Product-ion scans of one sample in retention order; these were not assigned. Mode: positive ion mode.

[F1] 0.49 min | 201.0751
82.0667;14% 98.9837;14% 110.0683;12% 122.0604;21% 131.9901;15% 137.0579;11% 139.0325;11% 143.0650;17% 151.0218;12% 156.9910;13% 165.0536;14% 175.1205;17% 183.0738;13% 201.0748;100%

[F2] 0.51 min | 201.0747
74.9478;8% 84.0782;18% 113.9664;9% 122.0627;20% 128.0727;11% 130.0990;10% 138.0670;12% 156.0711;12% 164.0703;9% 165.0874;10% 172.0610;11% 173.9858;19% 184.1206;9% 201.0755;100%

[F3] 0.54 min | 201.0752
127.0927;9% 134.0516;8% 154.0953;10% 155.0359;13% 172.0617;8% 172.1074;9% 173.0753;10% 178.1139;10% 179.1157;9% 182.0447;9% 183.0845;8% 187.1157;9% 195.9617;9% 201.0745;100%

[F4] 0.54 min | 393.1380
132.1045;7% 154.0471;7% 166.0542;7% 174.0776;6% 186.0565;5% 231.1304;6% 262.0658;5% 289.0615;5% 341.1735;6% 358.1578;5% 359.1609;9% 391.1174;6% 391.1645;8% 393.1355;100%

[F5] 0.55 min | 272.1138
114.9703;13% 119.0369;12% 120.0826;17% 158.0139;14% 170.1241;13% 183.1105;17% 193.0499;13% 229.1295;27% 232.9673;11% 232.9891;12% 254.0653;15% 254.1087;14% 264.0373;12% 272.1111;100%

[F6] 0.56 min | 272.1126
114.0645;22% 120.0633;17% 136.0616;22% 138.0278;18% 138.0516;19% 166.0976;21% 197.0634;28% 214.0563;18% 230.1433;17% 242.0980;17% 255.0816;23% 266.9893;17% 270.0998;26% 272.1152;100%

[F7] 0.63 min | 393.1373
97.0240;4% 150.0943;4% 153.0652;4% 182.1219;4% 217.0459;4% 227.0486;4% 231.0800;4% 281.8733;4% 347.0947;6% 377.1860;4% 377.2209;4% 391.1249;8% 391.1764;6% 393.1377;100%

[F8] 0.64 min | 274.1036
114.0648;18% 115.0877;17% 126.0157;14% 126.0922;15% 139.0369;14% 139.0574;15% 144.0637;17% 167.0572;14% 210.0774;34% 255.1091;21% 257.1234;15% 261.1626;17% 272.1087;15% 274.1016;100%

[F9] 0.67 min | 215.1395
85.0295;19% 86.0610;15% 98.0626;12% 147.0959;14% 160.1028;12% 163.0167;14% 170.0841;13% 173.9908;17% 184.1132;12% 196.0583;19% 197.1003;19% 198.0760;21% 206.1123;13% 215.1377;100%

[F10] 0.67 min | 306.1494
84.0822;20% 120.0698;9% 127.0523;17% 132.0853;100% 145.0991;9% 158.0458;10% 175.0883;10% 216.0772;8% 254.0929;8% 271.1291;8% 287.2171;8% 304.1063;14% 304.1456;31% 306.1490;68%

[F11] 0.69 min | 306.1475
84.0430;12% 130.0506;21% 132.0851;66% 142.0878;20% 144.0984;16% 147.0614;12% 157.0814;16% 173.0583;14% 288.1250;13% 289.0839;22% 296.1534;12% 304.1386;73% 304.1818;17% 306.1467;100%

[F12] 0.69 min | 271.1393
132.0793;13% 136.0451;12% 137.0459;41% 138.0481;22% 166.1011;45% 168.1101;13% 171.0737;12% 179.1070;12% 180.0815;11% 216.0561;11% 229.1264;20% 247.0287;11% 269.1625;12% 271.1426;100%

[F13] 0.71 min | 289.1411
84.0800;12% 102.0538;11% 114.0686;10% 116.0687;24% 122.0279;10% 158.0812;10% 175.0895;12% 175.1210;20% 235.1117;25% 246.0845;11% 271.1291;25% 271.1644;11% 287.1558;21% 289.1406;100%

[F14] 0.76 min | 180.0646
111.0715;13% 120.0691;17% 134.0216;14% 136.0332;14% 136.9746;14% 139.0414;17% 154.0642;13% 157.9725;23% 158.0099;17% 159.0765;12% 162.0714;27% 167.0117;14% 177.0400;14% 180.0626;100%

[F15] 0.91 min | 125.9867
84.9588;100% 102.9742;15%

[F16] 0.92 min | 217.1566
86.0954;13% 109.0525;15% 110.0608;13% 124.0660;13% 132.9573;13% 143.1199;13% 146.0256;13% 173.0240;16% 186.1234;14% 198.0815;17% 198.0993;19% 199.0709;23% 210.1204;13% 217.1563;100%

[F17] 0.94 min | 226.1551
85.0649;11% 115.0356;11% 116.0692;17% 137.0737;11% 142.0868;45% 145.0391;12% 163.0574;47% 163.1505;14% 179.0808;21% 209.0819;14% 209.1272;100% 210.0724;11% 216.0966;16% 226.1516;60%

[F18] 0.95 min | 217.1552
96.0793;12% 110.0743;16% 114.0676;21% 116.0757;18% 129.1009;11% 156.1008;13% 170.0950;12% 170.8771;11% 189.0733;15% 193.0730;14% 207.1483;15% 208.1132;14% 208.1346;15% 217.1529;100%

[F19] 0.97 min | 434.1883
137.0501;7% 152.0847;6% 159.0593;6% 166.0901;8% 169.0983;10% 197.0610;7% 201.0881;18% 202.0861;7% 216.0642;7% 231.1366;11% 345.1844;8% 347.1519;6% 432.2148;13% 434.1872;100%

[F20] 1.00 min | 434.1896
127.0886;7% 128.1058;5% 136.0621;4% 137.0454;12% 169.0954;13% 201.0653;8% 217.0554;5% 231.1374;9% 286.1473;5% 348.1383;5% 416.1786;9% 432.1537;8% 432.2104;8% 434.1921;100%

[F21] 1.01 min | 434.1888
127.0884;5% 159.0586;5% 169.0946;7% 170.0885;6% 173.0911;5% 174.0947;8% 181.1378;5% 231.1331;7% 323.1639;5% 331.1233;5% 416.1740;5% 432.1640;6% 432.2204;13% 434.1900;100%

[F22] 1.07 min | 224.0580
93.0699;7% 120.0794;6% 135.0302;17% 141.9617;9% 155.9769;7% 161.0565;8% 162.0560;100% 163.0554;8% 164.0344;21% 178.0716;90% 179.0587;7% 188.0966;6% 206.0461;27% 207.0424;9%

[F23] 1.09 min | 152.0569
95.0809;9% 110.0299;16% 128.0147;10% 132.9572;6% 135.0322;22% 140.0696;6% 152.0593;100%

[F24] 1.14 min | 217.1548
90.0597;9% 112.0819;8% 117.0743;11% 129.9691;8% 146.0776;10% 154.0198;11% 154.1222;14% 181.0913;8% 198.0713;8% 198.1172;13% 200.0538;13% 200.0841;8% 201.1301;11% 217.1581;100%

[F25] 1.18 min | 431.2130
86.0600;42% 136.0573;12% 137.0461;35% 142.0521;17% 169.0974;16% 173.0929;46% 201.0659;19% 201.0866;28% 231.1347;45% 314.1336;11% 344.1829;13% 417.1542;12% 429.1689;12% 431.2134;100%

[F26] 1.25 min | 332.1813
120.0841;26% 158.0735;15% 165.0504;15% 168.0701;24% 200.0421;18% 201.1212;29% 215.0994;30% 223.0427;90% 225.0868;15% 231.1300;34% 315.1635;24% 330.1130;24% 330.1563;16% 332.1850;100%

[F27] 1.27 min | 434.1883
86.0615;7% 169.0974;16% 173.0949;9% 201.0740;8% 202.0968;5% 231.1384;5% 235.0500;4% 323.1654;4% 324.1478;4% 392.1765;4% 417.1714;4% 431.2172;5% 432.2137;13% 434.1884;100%

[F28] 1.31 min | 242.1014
75.0963;17% 86.0967;12% 99.0444;19% 114.0664;22% 114.0920;19% 127.0510;12% 132.1000;12% 133.0392;12% 137.0613;18% 162.0627;14% 165.0442;12% 169.0905;13% 205.0972;12% 242.1024;100%

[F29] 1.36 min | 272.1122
90.0534;9% 116.0732;14% 121.0641;10% 130.0880;20% 146.1149;11% 163.0306;10% 175.1126;11% 207.1487;9% 211.0672;11% 224.1326;10% 225.0441;12% 251.0767;11% 253.0779;11% 272.1115;100%

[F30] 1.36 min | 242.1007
110.0764;14% 125.0484;16% 127.0523;29% 136.1189;18% 149.0580;21% 153.0688;21% 157.0668;17% 167.0917;16% 168.9620;14% 205.0606;14% 208.0460;13% 223.0587;18% 232.1042;15% 242.1035;100%

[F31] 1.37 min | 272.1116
85.0289;10% 102.1329;9% 110.0626;9% 111.0831;10% 127.0851;19% 129.0654;9% 179.0831;9% 193.0976;10% 205.0577;12% 215.1731;9% 239.0554;10% 254.0959;9% 270.1125;10% 272.1145;100%

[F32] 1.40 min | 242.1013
127.0462;45% 137.0437;13% 147.1177;15% 162.1245;14% 178.0956;12% 180.1062;12% 196.1043;17% 201.1206;23% 206.0491;18% 218.0922;13% 219.1255;14% 223.1193;18% 224.1319;13% 242.1007;100%

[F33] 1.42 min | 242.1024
112.0925;12% 114.0666;9% 117.0542;9% 127.0487;16% 139.0816;9% 151.0418;9% 166.0562;8% 178.0694;10% 195.0773;13% 196.0597;11% 196.1048;10% 224.0668;14% 225.1308;9% 242.0999;100%

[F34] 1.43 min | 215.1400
100.0806;9% 116.0700;67% 121.0609;11% 121.1036;8% 127.0885;17% 168.1167;10% 169.0578;8% 189.0677;9% 191.1117;12% 197.0788;8% 198.0770;18% 198.1081;14% 208.1068;9% 215.1374;100%

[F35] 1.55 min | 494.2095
148.0621;7% 159.0420;5% 199.1073;6% 211.1027;6% 231.1293;5% 250.0908;6% 272.1083;14% 308.1205;5% 342.1566;6% 392.1226;5% 476.1841;7% 478.2032;5% 491.2440;5% 494.2103;100%

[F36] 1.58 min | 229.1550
86.0993;5% 116.0714;13% 126.0951;6% 129.1020;5% 133.0355;6% 136.0422;6% 138.0506;5% 139.0385;9% 142.0823;11% 154.0514;12% 155.0329;5% 156.0683;5% 182.0459;10% 229.1564;100%

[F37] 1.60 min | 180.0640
86.0960;9% 102.0989;9% 123.9881;10% 129.0526;8% 133.0372;10% 134.0776;9% 139.0597;10% 149.0991;8% 157.1215;8% 158.0815;9% 158.1003;9% 165.0528;10% 172.1126;9% 180.0636;100%

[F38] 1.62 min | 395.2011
114.0677;15% 136.0757;26% 197.1286;15% 200.0960;18% 246.1385;16% 263.0864;30% 311.1609;80% 341.1731;31% 359.1851;71% 360.1866;16% 377.1920;66% 393.1354;19% 393.1713;17% 395.2032;100%

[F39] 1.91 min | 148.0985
85.0840;7% 106.8888;8% 113.0584;94% 114.0634;7% 115.0704;9% 117.1037;10% 120.0447;10% 123.9632;7% 131.9704;7% 132.0035;12% 140.0830;76% 141.0861;11% 145.0327;10% 148.0965;100%

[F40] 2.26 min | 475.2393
86.0972;8% 183.1128;8% 201.1243;10% 203.0665;8% 229.1177;10% 231.0618;9% 247.1317;11% 344.1460;9% 362.1551;12% 472.2516;11% 473.1579;10% 473.1934;11% 473.2560;10% 475.2383;100%

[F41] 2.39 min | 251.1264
94.0635;15% 120.0440;19% 134.1075;15% 146.0604;27% 151.0900;17% 158.0459;16% 174.0590;18% 174.1089;18% 175.1148;18% 207.1519;18% 208.1078;22% 234.1584;36% 241.0391;15% 251.1273;100%

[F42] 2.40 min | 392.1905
120.0823;4% 158.0815;20% 164.0335;5% 199.1086;4% 224.0572;7% 225.0555;5% 231.1103;5% 274.1640;24% 276.1082;9% 277.1081;6% 292.1781;4% 390.1358;7% 390.1855;7% 392.1918;100%

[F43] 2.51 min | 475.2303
102.0572;15% 150.0585;13% 156.0804;21% 181.0479;19% 213.1248;14% 228.1018;13% 249.1118;100% 250.1099;20% 252.0896;12% 303.1555;13% 472.2218;20% 473.1871;22% 473.2331;18% 475.2293;40%

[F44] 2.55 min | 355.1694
86.0959;3% 116.0720;5% 130.0603;3% 148.0776;6% 164.1073;4% 176.1077;4% 192.1377;10% 204.1048;3% 216.1402;7% 225.0867;4% 234.1490;100% 235.1539;15% 338.1712;3% 353.1971;8%

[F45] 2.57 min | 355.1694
116.0706;6% 148.0777;5% 176.1088;3% 188.1071;4% 192.1384;8% 216.1402;12% 234.1494;100% 235.1502;15% 281.1281;3% 294.1384;4% 295.1516;3% 336.2016;4% 353.1935;12% 353.2436;5%

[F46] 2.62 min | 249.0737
84.0796;15% 133.1015;13% 137.0552;12% 140.0489;11% 146.0726;10% 174.0858;10% 176.0812;11% 190.0909;13% 195.1333;15% 198.0971;13% 201.1153;11% 227.0642;10% 231.0978;15% 249.0755;100%

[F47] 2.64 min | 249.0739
86.0957;6% 101.0597;5% 137.0464;5% 139.0539;7% 152.0655;5% 161.0679;5% 173.1287;10% 195.1345;5% 202.0898;5% 202.1059;5% 210.1721;7% 218.9981;5% 241.0396;6% 249.0730;100%

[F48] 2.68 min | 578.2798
130.0483;6% 136.0788;8% 177.0512;6% 181.0530;11% 199.1076;6% 213.1286;10% 384.1794;6% 437.1929;6% 481.2296;6% 575.2241;8% 575.2819;8% 575.3336;10% 576.2789;12% 578.2800;100%

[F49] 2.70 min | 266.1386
99.0459;23% 100.0761;33% 107.0488;32% 121.1005;24% 148.0473;22% 166.0872;26% 177.0894;20% 189.1229;22% 206.0815;22% 223.1151;18% 224.0763;22% 248.1227;19% 249.1216;33% 266.1367;100%

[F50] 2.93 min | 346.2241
84.0824;9% 107.0527;9% 116.0711;13% 122.0284;8% 144.1046;10% 157.1197;10% 181.0493;14% 241.1426;29% 291.1991;11% 309.2123;10% 327.0987;13% 329.1197;9% 344.2092;22% 346.2219;100%

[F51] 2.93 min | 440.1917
116.0710;9% 147.0435;11% 158.0836;13% 204.1017;8% 276.1132;7% 322.1620;18% 407.1700;7% 422.2503;9% 425.2052;7% 437.6984;8% 438.2015;16% 438.2397;20% 438.2962;7% 440.1919;100%

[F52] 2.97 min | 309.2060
120.0837;22% 123.0792;26% 130.0523;57% 133.0634;25% 136.0819;23% 146.0609;24% 161.0724;22% 165.0728;23% 166.0925;25% 263.1986;22% 263.2407;24% 291.1923;43% 307.1544;43% 309.2080;100%

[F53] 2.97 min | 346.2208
85.0289;22% 130.0554;36% 137.0643;21% 149.0970;22% 175.0751;22% 241.1417;36% 270.0986;17% 273.1897;19% 283.1156;19% 298.1719;22% 329.1172;37% 344.1557;18% 344.2058;29% 346.2198;100%

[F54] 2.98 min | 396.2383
86.0970;16% 120.0813;22% 133.1054;13% 145.0990;11% 159.0779;15% 180.0717;13% 309.1686;24% 359.1858;12% 376.1770;10% 378.2303;12% 379.2286;11% 394.2107;21% 394.2386;21% 396.2403;100%

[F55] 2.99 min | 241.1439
81.0704;8% 111.0797;6% 123.0814;6% 129.0903;9% 135.1149;10% 156.0882;6% 167.1054;8% 177.1291;10% 189.9500;6% 195.1382;9% 205.1223;7% 220.0541;7% 223.0979;6% 241.1434;100%

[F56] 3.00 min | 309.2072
85.0660;49% 93.0705;48% 130.0471;32% 160.0894;49% 164.0704;69% 178.0842;48% 181.0922;35% 196.0729;32% 264.0797;36% 273.1898;35% 291.2026;34% 307.1609;46% 307.1904;43% 309.2065;100%

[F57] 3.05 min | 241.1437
107.0871;11% 120.0805;11% 129.0875;10% 151.1109;20% 156.0755;12% 157.0889;23% 159.1186;9% 165.1272;13% 187.1564;12% 194.0794;11% 195.1408;15% 201.1380;9% 219.1128;9% 241.1407;100%

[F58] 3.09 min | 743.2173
137.0592;26% 179.0708;20% 325.0731;19% 337.0695;27% 379.0785;23% 391.0815;30% 557.1480;13% 587.1541;19% 653.1887;19% 677.1989;12% 707.1901;15% 725.2081;53% 726.2106;18% 743.2191;100%

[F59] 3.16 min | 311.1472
84.0433;3% 107.0527;7% 136.0710;3% 190.0716;4% 267.1446;4% 268.1648;3% 272.1442;4% 273.1527;3% 293.1661;4% 294.1808;3% 309.1291;4% 309.1793;12% 309.2168;3% 311.1459;100%

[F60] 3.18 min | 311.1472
84.0800;9% 115.0863;6% 116.0714;6% 147.1164;6% 154.0876;6% 267.1725;11% 293.1327;7% 293.2124;6% 295.1595;11% 300.1506;6% 301.1333;7% 309.1357;9% 309.2032;13% 311.1474;100%

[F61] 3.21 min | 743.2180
137.0600;30% 167.0693;15% 179.0711;14% 325.0702;17% 337.0718;17% 349.0702;14% 379.0826;18% 391.0806;23% 409.0932;17% 557.1443;13% 587.1493;21% 707.1954;21% 725.2121;36% 743.2155;100%

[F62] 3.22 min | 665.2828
140.0679;20% 181.0502;34% 303.1383;31% 321.1380;23% 345.1457;34% 474.1653;30% 475.1711;24% 615.2435;71% 647.2762;54% 648.2774;31% 662.3002;29% 663.1561;100% 663.3174;22% 665.2854;23%

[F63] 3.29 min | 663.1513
167.0717;8% 181.0504;35% 203.0305;14% 209.0819;8% 221.0444;6% 249.0786;11% 271.0637;12% 321.1434;13% 416.1680;6% 418.1943;6% 483.1072;22% 661.2776;8% 661.3465;8% 663.1504;100%

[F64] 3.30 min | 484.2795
116.0706;5% 163.0758;5% 205.1311;6% 206.1181;75% 207.1247;10% 277.1933;18% 318.2180;25% 319.1977;5% 319.2227;6% 336.2292;34% 337.2305;7% 482.2014;9% 482.2848;30% 484.2819;100%

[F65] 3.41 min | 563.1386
136.0725;5% 137.0597;17% 151.0398;100% 179.0707;35% 224.0773;4% 235.1262;5% 270.1168;4% 301.2169;3% 516.2732;3% 531.2437;4% 560.2235;4% 560.2849;9% 561.1779;4% 561.2969;6%

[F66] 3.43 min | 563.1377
86.0967;10% 137.0611;32% 151.0389;100% 152.0442;9% 156.0771;5% 179.0690;32% 181.0506;7% 200.1439;7% 547.2563;6% 554.6914;6% 559.9363;5% 560.2736;8% 561.1951;5% 561.2443;9%

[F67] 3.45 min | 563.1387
114.0694;5% 128.0723;5% 137.0614;19% 151.0401;100% 179.0724;48% 184.0797;7% 291.1941;8% 455.1999;6% 551.1864;6% 560.2794;11% 560.3174;11% 561.1766;6% 561.2410;9% 561.3243;12%

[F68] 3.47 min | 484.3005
156.0794;11% 187.0770;5% 384.2126;5% 436.2913;4% 438.2994;8% 439.2952;6% 440.3171;4% 464.3059;4% 466.2935;4% 481.2571;4% 481.2936;5% 482.1929;5% 482.2834;31% 484.3022;100%

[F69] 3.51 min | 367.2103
116.0716;11% 193.0764;11% 245.1932;10% 295.2227;10% 315.1275;11% 329.1187;14% 345.1386;15% 347.1542;11% 347.1887;25% 348.1868;11% 352.2523;15% 357.1600;12% 365.1928;36% 367.2113;100%

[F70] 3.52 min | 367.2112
145.1006;15% 151.0404;10% 247.1207;10% 263.1507;11% 329.1217;11% 329.1732;14% 329.2029;10% 347.1833;16% 348.1886;16% 349.2047;16% 358.2507;11% 365.1894;31% 365.2456;12% 367.2081;100%

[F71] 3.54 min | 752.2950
287.1422;16% 384.1406;18% 400.1749;17% 458.1714;37% 459.1727;51% 460.1853;33% 599.2530;100% 600.2607;23% 631.2810;60% 632.2751;23% 749.3298;14% 749.4243;15% 750.3222;15% 752.3005;85%

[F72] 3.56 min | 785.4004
116.0694;9% 130.0663;10% 132.0843;68% 213.1238;27% 260.1455;16% 271.0593;13% 288.1399;44% 387.2039;42% 388.2137;11% 545.2957;17% 573.2859;37% 574.2840;16% 783.4169;9% 785.3997;100%

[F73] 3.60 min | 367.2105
116.0727;19% 130.0856;13% 142.0905;16% 177.0909;15% 181.1028;18% 233.0637;18% 271.0399;15% 281.1294;16% 296.1565;15% 310.1715;16% 319.1964;16% 349.2075;21% 365.1988;30% 367.2090;100%

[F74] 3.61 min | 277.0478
128.0521;6% 130.0435;6% 137.0265;6% 146.0870;7% 161.1305;6% 187.0733;6% 221.1403;6% 231.1991;6% 247.0925;6% 257.1693;7% 258.1812;6% 275.0401;6% 275.2051;9% 277.0470;100%

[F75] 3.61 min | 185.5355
125.0655;5% 153.0696;6% 156.0129;7% 162.1263;9% 164.0347;6% 165.0220;13% 166.1484;4% 173.8466;7% 174.0276;100% 181.0291;8% 181.0612;13% 181.9455;4% 182.0093;9%

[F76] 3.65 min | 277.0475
91.0542;10% 95.0903;14% 122.0883;11% 133.0990;15% 137.0471;10% 153.1243;11% 161.0584;10% 176.1132;16% 203.1481;12% 218.1161;11% 243.1142;13% 275.1350;16% 275.1855;22% 277.0510;100%

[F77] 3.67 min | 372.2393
81.0735;12% 85.0279;10% 147.0804;9% 147.1127;13% 149.0981;9% 153.1294;11% 321.2374;9% 335.2177;10% 352.0963;10% 354.2226;11% 370.1547;9% 370.2315;14% 370.2590;10% 372.2374;100%

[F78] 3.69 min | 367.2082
116.0617;11% 120.0757;12% 189.0898;11% 205.1271;10% 287.1329;12% 333.1605;10% 347.1870;20% 349.1848;16% 351.0903;39% 352.0915;19% 365.1551;25% 365.1983;50% 365.2368;14% 367.2102;100%

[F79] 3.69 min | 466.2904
110.0730;10% 150.0576;15% 156.0780;37% 158.0832;6% 166.0840;7% 321.1133;6% 420.2899;6% 445.2242;6% 448.2673;6% 463.2762;7% 464.1492;7% 464.2159;7% 464.2800;14% 466.2916;100%

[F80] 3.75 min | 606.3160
133.0997;5% 206.1194;60% 219.1100;7% 222.1153;8% 277.1913;28% 424.2591;21% 440.2527;12% 441.2449;6% 442.2687;20% 443.2702;6% 458.2643;16% 603.2709;6% 604.3013;11% 606.3182;100%

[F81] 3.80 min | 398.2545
184.1172;9% 189.1270;15% 211.1102;12% 229.1221;12% 247.1328;9% 336.2543;9% 360.2106;12% 379.2967;22% 381.2395;12% 396.1870;12% 396.2288;17% 396.2708;15% 396.7506;9% 398.2546;100%

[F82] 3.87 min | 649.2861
145.0478;12% 205.0751;15% 287.0537;26% 305.1497;37% 313.1159;15% 418.1732;18% 457.3707;12% 476.1758;12% 477.1875;44% 478.2001;11% 509.2126;14% 617.2566;46% 618.2664;19% 649.2845;100%

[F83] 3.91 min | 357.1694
86.0975;35% 102.0563;20% 137.0965;30% 151.1117;30% 197.1629;20% 245.2285;30% 263.2332;24% 337.1714;25% 339.1617;23% 339.1966;27% 355.1664;41% 355.2165;33% 355.2335;34% 357.1697;100%

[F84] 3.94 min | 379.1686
173.0811;4% 174.0929;12% 188.1077;3% 202.1237;100% 203.1278;13% 216.1389;25% 217.1467;22% 218.1527;3% 234.0965;4% 343.1888;3% 361.2036;6% 363.1398;8% 377.1985;3% 379.1692;63%

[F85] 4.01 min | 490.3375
121.1023;4% 147.1203;4% 173.1332;5% 177.0565;5% 184.0719;5% 275.2013;8% 293.2110;4% 413.2071;4% 453.2932;4% 477.2498;3% 487.2349;4% 488.2732;7% 488.3104;7% 490.3371;100%

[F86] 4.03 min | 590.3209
206.1171;55% 207.1201;12% 220.1317;8% 277.1903;30% 343.1641;27% 424.2537;36% 425.2581;9% 426.2571;9% 442.2714;26% 443.2624;12% 466.2249;8% 588.2819;15% 588.3662;8% 590.3224;100%

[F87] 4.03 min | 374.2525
85.0278;13% 149.1302;16% 159.1159;11% 167.0704;10% 167.1467;10% 231.1590;17% 269.1767;11% 303.2328;16% 316.1806;10% 321.2441;11% 372.1892;11% 372.2503;16% 372.2891;10% 374.2528;100%

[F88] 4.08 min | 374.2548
85.0275;11% 133.1014;8% 149.1339;5% 167.1476;6% 231.1605;14% 245.1223;6% 247.1642;6% 313.0663;6% 313.1774;6% 315.1758;11% 337.2427;6% 355.2684;15% 372.2634;8% 374.2547;100%

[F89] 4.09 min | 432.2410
111.0848;7% 119.0840;7% 211.1394;15% 288.1210;6% 293.2115;28% 311.2243;16% 315.1359;7% 414.2303;16% 416.2436;8% 420.7205;6% 430.1895;8% 430.2349;21% 430.2935;100% 432.2474;29%

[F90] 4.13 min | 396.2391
131.0729;16% 137.0609;17% 189.1280;22% 274.1774;22% 275.1784;22% 341.1724;16% 343.0994;15% 359.2682;67% 377.2002;18% 377.2842;21% 378.1443;17% 378.2747;16% 394.2490;37% 396.2392;100%

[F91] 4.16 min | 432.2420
95.0843;20% 139.1123;46% 173.1196;32% 191.1106;22% 211.1307;29% 212.1409;28% 293.2122;100% 294.2173;21% 311.2244;93% 415.2195;19% 416.2425;35% 429.7351;22% 430.2529;38% 430.2882;50%

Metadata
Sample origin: Mus musculus
Mass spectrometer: maXis
Preparation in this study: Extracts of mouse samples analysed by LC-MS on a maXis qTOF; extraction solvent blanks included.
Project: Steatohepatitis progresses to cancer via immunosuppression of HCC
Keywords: HCC, NAFLD, NASH
